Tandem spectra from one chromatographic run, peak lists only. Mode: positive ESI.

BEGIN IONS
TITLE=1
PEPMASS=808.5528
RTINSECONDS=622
808.5513 100
804.5501 27
806.5715 20
804.2155 19
788.8754 11
804.8929 9
806.8990 8
299.1863 7
736.1644 7
790.8065 6
764.1492 6
774.1929 6
805.5922 6
281.8402 6
END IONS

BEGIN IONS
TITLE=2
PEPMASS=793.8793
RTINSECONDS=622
789.8701 100
793.8779 88
789.5443 59
790.1998 37
790.5440 37
774.8742 34
774.5405 27
740.8325 20
774.2051 17
791.2226 12
740.5104 11
791.6522 11
117.0969 10
740.1727 10
END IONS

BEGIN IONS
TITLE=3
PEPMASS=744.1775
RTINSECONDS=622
740.8419 100
740.5056 98
741.1831 38
744.1688 37
740.1714 31
725.8342 21
741.5092 15
725.4977 14
726.1624 12
726.5049 9
81.0301 7
741.8409 7
496.3334 7
175.1345 7
END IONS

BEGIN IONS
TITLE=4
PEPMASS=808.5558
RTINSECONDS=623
808.5483 100
804.5451 22
806.5638 17
806.8929 8
804.9058 7
805.5505 6
745.1677 6
759.8395 6
759.5273 6
760.1873 5
244.1673 5
807.0529 5
804.2173 5
788.8544 5
END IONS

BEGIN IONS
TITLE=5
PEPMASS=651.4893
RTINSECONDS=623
651.4908 100
649.1178 12
648.0889 11
309.2026 8
389.2383 7
648.6807 7
467.3303 7
249.1524 6
649.4338 6
149.0014 6
159.1357 6
269.0754 6
251.1658 5
371.2454 5
END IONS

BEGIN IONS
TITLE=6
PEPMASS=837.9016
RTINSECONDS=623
837.9024 100
836.2450 7
759.8723 6
722.9744 5
831.3898 5
835.5951 5
226.0977 5
89.0631 4
778.5215 4
564.3672 4
725.8236 4
788.8360 4
834.5922 4
481.3128 4
END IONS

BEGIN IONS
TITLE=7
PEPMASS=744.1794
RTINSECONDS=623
740.8391 100
740.5075 96
740.1734 34
741.1743 31
741.5125 21
725.8256 20
726.1682 17
506.3315 13
186.1242 12
742.5170 12
727.4858 9
725.1805 8
741.0262 8
438.2887 8
END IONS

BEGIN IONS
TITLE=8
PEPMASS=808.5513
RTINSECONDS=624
808.5524 100
804.5453 20
806.5613 16
806.8981 16
804.8868 13
789.5319 10
805.5547 8
215.1453 7
774.1981 7
805.2120 7
759.8650 7
331.2167 6
725.8284 6
750.4915 6
END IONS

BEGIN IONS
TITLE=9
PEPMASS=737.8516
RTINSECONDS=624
735.8356 100
735.1594 65
735.4935 64
734.8303 62
438.2872 40
736.1644 38
734.0295 34
437.2702 23
554.8762 22
447.2894 21
247.8254 21
81.0296 20
466.3028 20
735.0080 20
END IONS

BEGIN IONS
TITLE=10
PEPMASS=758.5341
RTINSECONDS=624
754.8526 100
755.5212 87
755.1760 75
402.2575 41
247.8298 33
115.0738 32
714.7176 30
725.8157 30
735.1659 27
380.2536 25
489.8241 25
621.4101 25
213.1099 22
756.0049 21
END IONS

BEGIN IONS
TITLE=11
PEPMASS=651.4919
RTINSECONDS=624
651.4927 100
648.4473 19
648.6880 11
649.4352 11
649.0225 9
649.1707 6
512.3292 5
648.9501 5
648.7784 4
369.3829 4
115.0720 4
634.1753 4
648.1212 3
210.1157 3
END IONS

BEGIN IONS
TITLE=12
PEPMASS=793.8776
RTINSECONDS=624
793.8748 100
789.8729 37
774.5235 37
790.2070 36
789.5253 29
774.1931 20
790.5201 11
790.8630 10
774.8491 10
745.5095 9
714.8912 9
791.8777 9
735.5007 8
438.2827 8
END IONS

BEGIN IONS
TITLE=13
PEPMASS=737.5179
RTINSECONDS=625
735.4997 100
233.1754 41
734.8152 41
735.1752 40
735.8321 40
734.5387 38
612.9310 37
429.2785 36
215.1443 34
692.4704 34
467.3107 33
495.3271 32
267.1743 29
733.5427 29
END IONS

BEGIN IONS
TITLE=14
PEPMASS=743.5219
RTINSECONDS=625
740.5044 100
740.1672 89
740.8404 86
741.1805 68
741.8329 24
743.5302 22
741.4987 21
737.5011 20
726.1703 16
740.9043 16
115.0777 16
525.3502 16
725.8363 15
467.3203 15
END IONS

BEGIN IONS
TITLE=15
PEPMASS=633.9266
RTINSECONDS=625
633.9275 100
630.4530 81
631.4602 80
569.2970 41
630.9610 38
630.9246 36
223.8117 26
296.6887 25
568.9797 25
323.1367 24
525.8511 24
184.8886 23
211.0838 22
447.0078 22
END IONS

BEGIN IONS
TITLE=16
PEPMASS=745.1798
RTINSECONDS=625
745.1788 100
743.1885 6
725.8431 4
725.5034 4
743.5222 3
115.0765 3
741.1705 3
737.5066 3
741.8464 3
741.5134 3
273.1898 2
305.8706 2
726.1631 2
117.0885 2
END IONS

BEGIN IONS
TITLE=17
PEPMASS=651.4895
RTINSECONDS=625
651.4907 100
649.1922 26
648.6805 15
648.4457 14
649.4543 13
649.0838 6
648.9264 5
402.9246 5
648.1013 5
615.0041 5
365.1709 5
150.9695 5
628.1024 5
649.9347 5
END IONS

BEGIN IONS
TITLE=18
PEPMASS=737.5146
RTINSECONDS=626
735.1601 100
734.8320 55
325.2254 40
734.0156 39
735.5120 36
363.2456 30
718.7281 27
735.8308 27
495.3170 23
563.3774 23
445.2658 22
117.0860 20
235.1566 20
395.9146 20
END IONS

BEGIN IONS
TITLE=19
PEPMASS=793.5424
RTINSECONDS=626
793.5376 100
789.8735 83
789.5372 70
789.2127 28
791.5401 16
774.5106 13
775.1876 12
790.2027 11
746.1789 9
774.1977 9
790.5604 8
438.2823 8
735.4977 7
790.4030 7
END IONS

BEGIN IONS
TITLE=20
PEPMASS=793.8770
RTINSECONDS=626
793.8750 100
774.5200 24
789.8669 21
744.8433 19
774.1915 15
790.5477 10
789.5720 10
790.8830 10
789.5283 10
774.8535 9
790.2159 9
792.2219 7
779.2160 7
749.8317 6
END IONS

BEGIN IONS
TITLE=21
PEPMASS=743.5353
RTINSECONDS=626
740.1785 100
740.5013 99
740.8344 71
741.1683 39
725.8345 35
206.1398 22
741.5207 22
467.3013 20
447.2996 20
740.7451 20
255.1492 18
244.1673 17
724.7177 16
739.9869 15
END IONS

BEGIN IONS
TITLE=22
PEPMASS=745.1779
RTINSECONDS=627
745.1772 100
743.5305 7
743.1944 4
725.8253 4
725.4870 3
267.1779 2
305.8656 2
438.2846 2
244.1689 2
679.4619 2
737.5067 2
554.3729 2
743.6253 2
737.8492 2
END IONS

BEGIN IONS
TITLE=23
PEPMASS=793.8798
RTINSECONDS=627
793.8766 100
790.1933 12
789.8558 10
789.5458 7
790.5430 7
371.2417 6
791.5361 6
621.4388 5
662.4408 5
438.7894 5
745.1705 5
133.0920 5
774.1827 4
656.4180 4
END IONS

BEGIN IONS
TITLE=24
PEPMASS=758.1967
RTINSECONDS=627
755.1814 100
755.5596 62
735.1313 50
339.8941 40
754.8396 38
754.5294 35
488.3089 34
756.5316 34
518.3486 33
758.2006 32
364.2603 31
489.3232 30
634.9227 28
735.4710 28
END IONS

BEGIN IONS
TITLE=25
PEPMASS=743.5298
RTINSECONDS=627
740.5099 100
740.8453 90
740.1753 65
741.1816 42
739.9910 33
743.5207 33
101.0994 27
740.2318 25
108.0849 22
117.0885 21
739.5154 21
247.8324 19
409.2625 17
505.3426 17
END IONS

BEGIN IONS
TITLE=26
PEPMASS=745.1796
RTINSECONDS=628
745.1780 100
743.1845 5
743.5276 4
325.2220 2
496.3265 2
467.8138 2
741.5134 2
725.8259 2
741.1708 1
561.3557 1
447.2957 1
725.5117 1
364.2419 1
583.8984 1
END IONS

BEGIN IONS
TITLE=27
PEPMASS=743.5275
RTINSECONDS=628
740.1789 100
740.5004 98
740.8377 97
741.1685 65
740.2373 60
743.5207 57
725.4995 54
741.5009 34
215.1593 33
739.5101 33
740.7278 33
389.2547 32
563.3907 32
286.8536 30
END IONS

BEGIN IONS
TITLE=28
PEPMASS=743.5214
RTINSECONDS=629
740.1767 100
740.5062 95
743.5112 58
344.9048 44
117.0936 43
447.2936 36
739.7655 34
726.1694 34
725.8278 30
739.4991 30
737.5184 30
267.1781 29
741.1741 29
740.8560 28
END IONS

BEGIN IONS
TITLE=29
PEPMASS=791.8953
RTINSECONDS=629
789.1984 100
788.8672 80
789.5380 63
789.8716 34
788.2068 29
788.5421 21
744.8422 13
774.8639 13
677.9573 11
117.0930 11
759.8470 11
546.3809 10
788.2750 10
790.1334 9
END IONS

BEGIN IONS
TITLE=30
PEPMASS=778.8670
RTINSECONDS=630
774.8626 100
775.2001 61
778.8649 49
775.5336 32
759.8489 20
759.5157 19
760.1867 18
774.5224 17
775.8701 13
725.8320 9
776.5430 8
725.4998 8
305.8707 8
760.5205 7
END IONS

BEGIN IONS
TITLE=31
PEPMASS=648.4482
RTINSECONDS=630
645.1827 100
644.9319 97
645.4255 71
645.6710 37
456.8274 27
603.4567 26
632.1741 26
154.9753 23
634.4141 19
646.4172 18
89.0626 17
646.7766 16
186.1291 15
255.1719 15
END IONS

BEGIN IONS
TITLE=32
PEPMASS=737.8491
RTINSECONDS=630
735.4990 100
247.8262 82
467.3100 65
409.2664 63
267.1765 52
554.8724 49
679.4554 48
612.4100 48
389.2584 47
325.2174 47
186.1245 45
429.2814 45
583.3983 44
496.3260 42
END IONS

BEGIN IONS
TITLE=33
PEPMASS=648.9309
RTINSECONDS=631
648.9326 100
645.4336 31
621.4274 28
645.6783 21
647.3030 17
538.1182 17
645.1954 16
624.7267 16
645.8475 15
554.3683 14
195.0639 14
311.1080 14
564.3792 13
99.1084 13
END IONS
